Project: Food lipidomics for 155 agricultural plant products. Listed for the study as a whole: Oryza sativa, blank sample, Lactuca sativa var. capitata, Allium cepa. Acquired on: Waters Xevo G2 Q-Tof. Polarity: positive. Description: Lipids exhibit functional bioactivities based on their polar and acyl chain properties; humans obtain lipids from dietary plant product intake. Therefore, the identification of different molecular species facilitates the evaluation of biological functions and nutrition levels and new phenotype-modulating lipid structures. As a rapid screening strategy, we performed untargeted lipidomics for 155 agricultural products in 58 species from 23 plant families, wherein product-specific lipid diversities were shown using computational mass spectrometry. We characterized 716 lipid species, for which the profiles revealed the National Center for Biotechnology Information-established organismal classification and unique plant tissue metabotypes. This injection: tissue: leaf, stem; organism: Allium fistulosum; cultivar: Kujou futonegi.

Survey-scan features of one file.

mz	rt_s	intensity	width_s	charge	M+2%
301.221	117	2.8e2	2	-	-
274.160	117	7.1e2	4	-	-
1016.796	117	3.2e2	3	-	-
647.459	118	4.0e2	3	-	-
1013.811	118	3.9e2	2	-	-
520.348	118	3.8e2	4	-	-
199.176	118	3.0e2	3	-	-
392.277	118	2.7e2	4	-	-
1013.292	118	6.6e2	3	-	-
289.274	118	3.5e2	2	-	-
335.257	118	3.2e2	2	-	-
1351.080	118	3.2e2	2	-	-
1013.523	118	2.8e2	2	-	-
854.522	118	5.5e2	1	-	-
581.398	119	7.7e2	7	1	-
170.133	119	2.8e2	1	-	-
599.407	119	8.5e2	10	-	-
617.418	119	9.1e2	9	-	-
692.441	119	4.2e2	2	-	-
275.264	119	4.1e2	2	-	-
674.449	119	2.9e2	3	-	-
392.262	119	2.6e2	3	-	-
144.975	120	4.0e2	3	-	-
691.399	120	3.0e2	2	-	-
633.409	120	2.7e2	3	-	-
279.162	120	4.8e2	2	-	-
149.022	120	9.8e2	2	-	-
602.421	120	9.5e2	6	-	-
617.427	120	7.6e2	3	-	-
600.394	120	6.0e2	4	-	-
584.409	120	5.4e2	2	-	-
635.417	120	4.9e2	2	-	-
603.434	120	4.6e2	3	-	-
582.390	120	5.3e2	2	-	-
615.399	120	5.3e2	2	-	-
581.378	121	5.7e2	3	-	-
616.418	121	5.2e2	5	-	-
177.058	121	4.7e2	2	-	-
688.500	121	2.7e2	1	-	-
675.453	121	6.7e2	3	-	-
300.289	121	3.5e2	3	-	-
301.220	121	3.4e2	3	-	-
582.417	121	3.3e2	3	-	-
118.085	122	5.6e2	2	-	-
674.438	122	1.5e3	2	-	-
171.148	122	6.7e2	3	-	-
149.026	122	6.3e2	4	-	-
170.129	122	5.3e2	4	-	-
582.399	122	3.8e2	2	-	-
129.106	122	3.6e2	2	-	-
318.302	123	3.1e2	5	-	-
107.070	123	2.7e2	4	-	-
646.462	123	1.1e3	1	-	-
703.411	123	3.6e2	2	-	-
199.167	123	3.2e2	4	-	-
686.444	123	1.4e3	5	1	-
602.444	123	4.8e2	3	-	-
175.147	123	6.1e2	2	-	-
520.327	123	3.4e2	2	-	-
692.407	123	3.2e2	3	-	-
812.520	124	4.6e2	3	-	-
1013.047	124	4.3e2	2	-	-
319.299	124	2.8e2	2	-	-
583.404	124	6.5e2	2	-	-
207.163	124	3.2e2	2	-	-
371.099	124	2.8e2	2	-	-
647.469	124	3.9e2	2	-	-
144.984	124	3.8e2	9	-	-
754.465	124	3.4e2	4	-	-
190.959	125	7.6e2	18	-	-
584.424	125	4.8e2	3	-	-
324.290	125	1.1e3	2	-	-
285.221	125	6.4e2	2	-	-
297.079	125	3.4e2	2	-	-
241.200	125	2.8e2	3	-	-
585.412	125	2.8e2	2	-	-
674.430	125	1.0e3	2	-	-
355.322	125	5.3e2	3	-	-
585.434	125	4.7e2	7	-	-
191.096	125	3.3e2	2	-	-
676.465	125	3.1e2	1	-	-
602.426	126	8.5e2	3	1	-
188.957	126	5.3e2	5	-	-
770.457	126	4.2e2	1	-	-
190.955	126	3.5e2	2	-	-
375.257	126	2.9e2	2	-	-
615.399	126	2.8e2	1	-	-
700.457	126	7.2e2	6	1	-
391.283	126	3.2e2	3	-	-
139.043	126	2.8e2	4	-	-
149.023	126	4.6e2	5	-	-
449.296	126	3.1e2	4	-	-
790.533	126	2.7e2	2	-	-
312.363	126	6.2e2	5	-	-
771.495	126	4.7e2	2	-	-
700.438	126	3.7e2	6	-	-
639.404	126	3.3e2	5	-	-
241.206	126	2.8e2	6	-	-
179.070	127	5.4e2	3	-	-
389.271	127	3.2e2	4	-	-
